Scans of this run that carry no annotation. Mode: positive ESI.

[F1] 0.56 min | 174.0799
74.9331  13
86.0618  12
87.0435  22
97.0252  12
104.0086  8
119.0254  15
126.0145  22
128.0711  28
141.9438  14
143.0273  16
149.9778  8
174.0795  100

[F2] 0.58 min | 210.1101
95.0487  6
120.0171  9
121.0794  7
123.0452  22
140.9415  7
147.0467  18
150.0588  8
155.0394  11
162.0936  9
164.1058  22
164.1422  8
165.0540  49
165.1064  7
169.9250  7
181.9261  5
192.1029  10
193.0425  9
193.0690  8
201.0156  6
210.1113  100

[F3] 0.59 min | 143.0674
78.0153  34
84.9634  73
97.9690  89
101.0633  27
107.0181  38
110.0202  35
112.0313  31
113.9665  43
118.9641  65
120.0250  100
122.0943  19
129.0314  91
131.0266  34

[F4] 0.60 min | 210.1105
96.0527  3
119.0504  3
121.0335  4
123.0427  18
127.0486  3
133.1039  5
136.0824  4
147.0421  3
148.0732  3
162.0585  7
164.1080  22
165.0554  23
177.0421  6
192.0367  5
193.0280  5
195.1143  4
210.1135  100

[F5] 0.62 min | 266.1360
83.0494  7
116.0570  9
120.9988  5
136.0581  6
168.0722  6
175.0073  6
176.9883  6
177.0369  7
180.1033  10
182.1189  8
205.1313  6
210.1137  7
219.9901  7
225.9831  11
248.0638  6
248.1267  12
255.1392  7
260.0239  6
264.1257  5
266.1373  100

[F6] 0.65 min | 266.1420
131.0570  7
132.9548  5
134.9679  5
136.0584  5
150.0539  5
154.0991  6
162.0937  12
163.0944  6
180.1030  12
181.9853  6
201.1409  7
213.9818  6
218.9887  4
219.9892  5
220.0085  6
220.0700  6
247.0533  5
248.1233  4
249.0330  4
266.1384  100

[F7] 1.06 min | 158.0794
77.0051  3
95.0880  6
96.9865  6
106.9940  11
112.0761  10
115.9616  5
116.9755  8
121.9409  3
125.0029  26
126.0876  7
134.9860  6
143.0136  4
153.9563  11
153.9933  10
158.0799  100

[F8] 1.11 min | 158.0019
84.0467  27
106.9939  67
113.0787  13
114.9588  18
116.9770  18
125.0040  100
125.9582  12
127.0055  9
130.0499  19
134.9939  13
140.1162  10
152.9975  14
153.9527  10
158.0018  16

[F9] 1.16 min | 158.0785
84.0394  4
100.0785  5
106.9937  13
112.0765  15
125.0035  50
128.9496  4
140.0723  14
152.9652  6
158.0796  100

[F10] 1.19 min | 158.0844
96.9610  5
98.0586  5
106.9912  7
112.0784  16
113.0818  4
116.0010  3
116.9819  7
125.0012  22
128.9539  9
158.0814  100

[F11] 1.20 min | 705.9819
245.9434  6
324.9541  5
331.1373  7
353.9821  17
374.9859  6
381.7896  5
395.0408  6
414.9544  7
462.0727  7
465.9465  5
494.1147  8
518.1334  5
520.0184  6
555.3894  7
581.0780  4
582.0178  21
602.0217  14
622.0450  5
644.0141  100
644.9867  8
645.8564  4
645.9120  6
648.7046  5
670.4955  6
703.3069  5
704.0026  6
705.9810  46

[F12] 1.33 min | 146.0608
88.9516  8
128.0527  27
128.1076  7
128.9477  6
146.0614  100

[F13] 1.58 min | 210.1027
77.0618  14
87.0452  35
89.0609  33
90.0641  5
103.0414  69
103.0727  9
107.0549  3
107.0697  11
121.0501  13
131.0699  9
133.0840  5
151.0973  6
163.0531  6
163.0961  100
163.9415  4
164.0992  21
190.0548  3
191.0651  7
191.0892  31
192.0663  4
210.1052  4

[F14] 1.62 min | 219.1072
90.0467  15
124.0385  24
180.9841  20
187.0583  12
193.0244  21
194.9438  15
195.0272  14
214.9248  18
217.1032  100
219.1041  47

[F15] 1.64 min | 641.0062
254.9035  28
266.9234  42
280.8661  36
329.0003  28
330.1566  33
373.1082  47
398.9385  28
408.9503  27
449.3044  39
459.0400  31
478.8812  34
484.8842  41
559.1796  36
582.0074  61
597.9703  27
602.0307  81
603.0043  31
607.8125  56
638.8270  25
641.0117  100

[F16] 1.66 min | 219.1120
103.0795  37
138.0601  28
152.9592  19
154.9481  25
177.0018  70
184.9176  22
191.9818  25
217.0697  27
217.1046  100
219.1120  72

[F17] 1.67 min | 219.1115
159.0290  15
161.0978  21
176.9321  13
177.0077  16
217.1024  100
219.1124  72

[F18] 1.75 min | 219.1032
134.0125  16
152.0222  13
161.0679  9
164.1137  8
173.0153  17
174.0687  13
185.2346  18
192.0987  9
196.0329  15
201.1246  14
203.0464  10
217.1022  100

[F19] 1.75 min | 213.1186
83.0187  8
84.9627  13
89.0626  22
133.0744  7
134.0861  6
141.0195  8
152.0554  6
162.0092  9
163.0865  6
177.1001  13
195.1199  100
196.1279  5
199.9889  13

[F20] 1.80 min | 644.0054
236.0814  4
242.1176  4
250.9296  3
287.9439  8
309.9450  4
327.0983  3
329.9417  3
337.9205  3
350.9212  4
369.0868  3
393.9510  4
397.1659  3
399.0385  3
412.9389  4
479.0006  4
513.9675  4
539.1180  3
551.3915  5
569.6448  3
581.0316  4
592.7224  3
602.0377  6
603.0211  6
637.9857  4
640.2714  3
641.0056  32
641.5049  3
644.0104  100

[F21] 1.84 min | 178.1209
91.0573  8
119.0484  12
131.0034  4
178.1216  100

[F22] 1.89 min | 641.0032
119.0842  32
121.0339  23
157.1015  37
182.9721  23
214.9767  33
292.9390  23
342.0101  26
356.0267  29
361.1182  28
385.1105  30
404.8533  29
422.0684  24
425.9484  32
445.0884  31
456.9881  23
481.3199  34
493.9540  26
502.6660  46
530.0159  31
533.1484  26
538.0104  33
539.9816  22
561.0864  27
582.0222  36
602.0229  98
621.1476  26
624.1905  23
641.0092  100

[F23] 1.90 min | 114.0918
86.0990  10
90.9478  32
97.0671  6
108.9584  9
114.0928  100

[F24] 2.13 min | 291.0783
115.0068  6
137.0148  5
137.0568  6
139.0420  5
145.0181  8
163.0264  11
167.0126  8
167.0744  8
172.0654  7
177.0415  5
179.0063  5
182.1123  7
191.9997  6
195.0608  11
201.1026  6
207.0577  5
216.0514  8
221.0699  11
230.1194  7
238.1571  10
246.2308  5
249.0396  8
251.0816  5
262.0409  10
274.0587  5
289.0890  69
289.1776  54
291.0816  100

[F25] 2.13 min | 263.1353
261.1299  100
263.1359  20

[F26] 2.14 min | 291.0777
84.0450  5
115.0085  4
119.0578  4
121.0779  6
131.8675  4
151.0304  11
159.0309  4
165.0658  4
172.0090  3
175.1434  6
177.0434  12
195.0513  4
203.0632  4
221.0627  4
225.0928  4
227.0880  4
231.0858  21
236.1369  4
247.1021  5
249.0402  4
251.0775  5
265.0882  4
271.1093  9
273.1700  4
282.8381  4
289.0874  100
289.1678  5
291.0783  83

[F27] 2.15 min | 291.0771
114.0495  3
133.0154  5
151.0305  9
177.0454  8
181.0356  4
207.0549  6
221.0712  5
231.0872  7
249.0429  5
265.1006  4
289.0883  100
289.1324  3
291.0811  61

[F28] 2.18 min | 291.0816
84.0479  10
130.0658  6
151.0320  10
153.0710  6
154.1019  8
167.0811  7
177.0355  21
180.1283  7
184.1070  8
189.1250  8
191.1424  6
192.9092  7
193.1199  10
203.0788  7
207.0512  7
208.9162  7
210.8941  6
231.0815  14
240.0204  8
251.0813  7
258.9279  8
272.1174  14
274.1281  6
275.0997  7
286.1769  7
289.0867  100
289.1282  6
291.0838  50

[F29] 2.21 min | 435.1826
106.0742  8
116.0685  7
124.0778  7
141.0060  6
146.0626  7
163.0709  6
166.9847  9
180.0618  7
183.0918  7
185.0951  7
192.0999  8
209.9856  7
215.1041  6
218.1301  8
250.0897  6
260.1370  7
275.1961  6
283.1918  8
310.0618  6
333.2037  7
348.0149  6
352.1870  7
358.7436  7
370.9632  9
371.1674  7
400.0255  10
431.3843  7
435.1848  100

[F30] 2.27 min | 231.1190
123.0257  7
131.0023  7
144.0896  9
148.0567  9
170.1028  5
185.1316  13
187.0988  8
189.0570  14
213.0104  8
214.9014  6
220.9296  12
229.1228  7
231.1188  100

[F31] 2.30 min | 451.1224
109.1031  2
142.9359  2
169.0768  2
198.0046  2
199.9916  2
229.0499  3
242.9267  3
265.1016  2
287.1448  3
307.1573  2
313.1844  2
328.1354  3
328.8759  3
329.1157  2
330.8262  2
331.1815  4
332.1878  4
356.7038  2
359.1191  3
371.1690  2
372.1671  2
375.1190  2
387.0402  2
407.0240  2
411.0335  2
432.2097  2
448.1217  3
451.1235  100

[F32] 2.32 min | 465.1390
144.0196  8
151.0361  12
169.1325  8
180.1028  8
186.0981  9
187.1149  8
188.9751  8
241.1025  11
243.1207  16
261.0984  8
283.1149  8
300.0865  9
318.0837  9
324.0575  10
329.0402  9
373.9968  8
380.0876  9
383.1320  8
390.6714  9
392.1060  10
405.1574  9
419.9172  9
423.1335  11
429.2740  8
445.1692  9
448.1980  17
463.2615  9
465.1400  100

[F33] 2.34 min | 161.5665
91.0217  6
111.8841  6
113.0366  13
116.0027  5
117.0417  4
118.9991  4
122.0433  9
125.0609  13
126.0439  41
133.0195  5
135.0509  14
137.0127  14
139.0299  5
139.0522  100
140.0535  6
141.0464  7
143.0016  4
145.0173  13
146.0175  4
148.0569  45

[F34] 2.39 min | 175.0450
82.0083  4
86.9755  3
104.0275  4
106.9913  2
117.0360  3
128.0168  3
128.9186  2
132.0435  4
133.0264  4
142.0426  3
146.0441  18
154.8172  2
154.9130  2
155.0458  14
175.0445  100

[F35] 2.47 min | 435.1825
115.0353  4
148.1090  4
173.1015  4
186.0811  6
200.0508  4
203.9967  4
209.0220  4
212.9155  4
218.0770  4
223.0836  7
240.1483  4
261.0462  6
263.0007  3
276.1474  4
283.7645  6
284.0634  3
317.1778  4
371.1303  3
373.1520  5
398.1387  4
399.1140  3
412.1257  4
415.1434  4
417.1707  6
418.1758  3
419.1180  3
425.0427  11
435.1818  100

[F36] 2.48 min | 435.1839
121.1003  8
143.0558  7
158.1165  7
191.9904  9
193.0482  11
202.0494  5
218.1207  5
230.1209  7
260.9595  7
264.1187  6
266.1532  7
268.1180  5
270.1428  6
275.0928  13
276.0493  5
277.1038  5
288.1435  7
347.1340  7
352.1442  6
360.0805  9
372.1594  7
410.0658  9
417.1910  9
424.6593  6
425.0374  6
426.4813  5
432.1321  7
435.1826  100

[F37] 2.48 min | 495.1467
155.0000  4
183.0727  5
190.0214  4
246.0058  8
258.9783  4
264.0684  4
277.1430  4
277.1765  4
282.1089  4
297.0945  4
319.6534  5
371.7117  5
375.2014  12
376.2150  4
390.0880  5
398.1334  4
410.1068  4
418.0388  4
419.1472  4
455.5438  5
459.1340  4
469.0351  5
469.1698  4
475.1450  5
483.7015  4
492.1865  4
493.2290  29
495.1495  100

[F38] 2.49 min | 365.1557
99.0354  1
110.0685  1
136.0815  1
161.0041  1
168.0657  2
177.0527  1
177.0831  1
182.0839  2
183.0687  1
204.8784  1
207.0503  1
207.1635  1
239.1479  1
242.1185  1
252.0165  1
269.1036  1
275.1008  1
281.0610  1
281.1605  1
303.1257  1
312.1937  1
343.3978  1
343.9874  1
347.1756  1
349.9334  1
356.8652  1
363.1622  18
365.1563  100

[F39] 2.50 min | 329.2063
89.0607  100
90.0643  5
133.0858  95
134.0904  7
177.1120  37
178.1157  4
195.1207  3
221.1369  8
239.1465  5
283.1731  5
327.2003  79
329.2037  4

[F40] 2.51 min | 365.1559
305.1560  8
363.1616  100
365.1557  35

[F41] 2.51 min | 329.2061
89.0606  87
90.0641  5
107.0705  3
133.0858  100
134.0890  9
177.1118  37
178.1159  6
221.1377  7
239.1478  9
283.1741  10
327.2006  86
329.2052  4

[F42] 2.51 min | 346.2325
89.0606  41
133.0859  42
134.0888  4
177.1114  18
183.0775  6
221.1379  4
239.1481  3
283.1737  4
327.2005  100
328.2040  26
329.2053  5
344.2278  6

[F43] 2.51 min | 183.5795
84.9398  4
89.0606  5
98.9767  7
100.9919  4
124.9898  11
126.0439  29
131.9716  9
135.0504  11
137.0134  4
139.0269  6
139.0506  29
141.0407  4
143.0000  4
145.0174  21
147.0505  4
147.9604  4
148.0554  27
159.9643  4
161.0232  5
161.0648  100
162.0662  5
163.0257  22
163.0675  4
170.0697  4
174.0666  6
181.0387  15

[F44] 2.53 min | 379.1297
145.0158  3
163.0248  3
177.0456  2
189.0421  4
207.0553  4
221.0679  4
233.0687  3
247.0863  2
251.0803  9
265.0946  2
277.0956  12
278.0950  2
291.1103  2
319.1338  7
320.1372  2
321.1406  2
337.0987  3
377.1414  49
379.1300  100

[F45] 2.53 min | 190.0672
82.0034  1
95.0288  1
100.9878  1
104.0365  1
114.9674  1
115.0056  1
117.0356  1
121.9685  1
125.8357  2
126.0428  5
132.9842  1
133.0184  1
137.0120  1
139.0512  12
140.0459  1
141.0537  1
145.0183  2
146.0415  2
148.0564  10
152.0577  2
155.0468  1
160.2089  1
161.0647  31
163.0259  3
168.0522  3
177.0007  1
181.0414  1
190.0672  100

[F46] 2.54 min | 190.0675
86.0242  2
113.0361  1
118.9995  2
126.0453  7
135.0495  2
139.0515  9
139.0965  1
145.0189  2
147.0119  1
147.0415  1
148.0555  6
155.0454  2
161.0395  1
161.0646  31
162.0683  3
167.0270  1
167.9788  1
168.0521  3
181.0410  1
190.0670  100

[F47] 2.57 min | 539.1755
123.0784  1
149.0959  1
156.0707  1
169.0817  1
170.1127  2
173.0669  1
175.1056  2
180.0669  1
193.1158  1
237.0708  1
239.0887  3
287.1473  1
288.0409  2
291.0389  1
306.1176  1
317.1799  1
339.0549  1
346.1254  1
353.1386  1
358.0538  1
409.1322  2
419.2267  10
420.2266  2
434.9722  1
437.2365  2
459.2025  2
522.5129  1
539.1738  100

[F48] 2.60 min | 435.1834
85.0486  5
109.0285  6
129.0519  6
133.0846  6
133.9738  4
157.0708  5
180.0175  6
199.1060  7
231.1109  13
236.0696  5
251.1130  5
253.2590  9
279.1208  7
289.1200  7
295.0759  5
303.0715  5
318.1136  4
352.4217  6
357.0966  5
357.1960  6
364.0571  5
369.0111  5
377.0687  5
398.1571  5
408.0367  6
433.1631  5
433.2250  12
435.1853  100

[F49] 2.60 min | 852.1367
145.0642  8
158.0972  15
159.1002  6
168.0766  7
187.1220  6
204.9666  7
214.0845  7
231.1132  100
232.1178  27
282.1395  7
297.2181  6
326.1078  6
361.0545  8
435.1805  9
458.1776  6
473.1284  5
481.1678  6
539.6670  6
616.1151  7
621.2095  7
622.0274  45
622.7718  7
623.0498  8
715.9565  6
741.0698  7
798.2083  10
812.2126  8
849.3886  6

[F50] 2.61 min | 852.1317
111.0091  8
144.0833  10
157.0198  10
158.0943  26
207.0396  8
214.0845  31
227.1204  13
231.0748  10
231.1117  100
233.0162  10
298.1497  8
306.1350  11
331.9571  8
417.0132  8
454.1132  12
489.0071  8
546.5789  15
622.0299  43
622.9250  9
660.6840  12
675.4453  13
739.3641  10
770.1891  14
789.2094  8
792.2004  9
807.9655  8
818.9583  9
843.0151  13

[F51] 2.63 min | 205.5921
126.0443  4
139.0509  13
145.0170  22
148.0560  8
161.0649  96
163.0284  16
174.0708  5
181.0381  18
183.0774  100
184.0763  8
185.0762  4
189.0419  7

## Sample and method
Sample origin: Homo sapiens
Instrument: maXis
Study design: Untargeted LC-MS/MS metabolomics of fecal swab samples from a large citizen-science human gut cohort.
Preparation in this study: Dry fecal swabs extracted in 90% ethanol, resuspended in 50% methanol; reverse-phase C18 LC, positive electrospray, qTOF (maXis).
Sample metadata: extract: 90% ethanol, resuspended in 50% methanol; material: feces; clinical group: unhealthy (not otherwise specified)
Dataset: AmericanGut3K dataset
Repository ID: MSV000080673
